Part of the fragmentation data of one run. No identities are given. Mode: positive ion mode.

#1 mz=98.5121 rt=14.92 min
**above 30% of base peak** 87.004 / 96.009
**below 10%** 77.998 / 79.005 / 86.006 / 87.026 / 87.050 / 88.004 / 88.022 / 88.969 / 90.948 / 95.012 / 97.010

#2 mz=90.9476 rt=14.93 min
**above 30% of base peak** 87.003 / 88.005 / 88.024 / 90.946
**10-30%** 85.022

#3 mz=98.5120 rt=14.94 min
**above 30% of base peak** 87.005 / 96.009
**below 10%** 77.999 / 86.006 / 86.905 / 87.112 / 90.947 / 92.951 / 96.035 / 97.010

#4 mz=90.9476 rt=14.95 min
**above 30% of base peak** 87.005
**10-30%** 88.005 / 88.024
**below 10%** 85.004 / 90.948

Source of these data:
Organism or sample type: Citrus sinensis
Acquired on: maXis 4G
Extract: ethanol (100%)
Material: leaf
Dataset: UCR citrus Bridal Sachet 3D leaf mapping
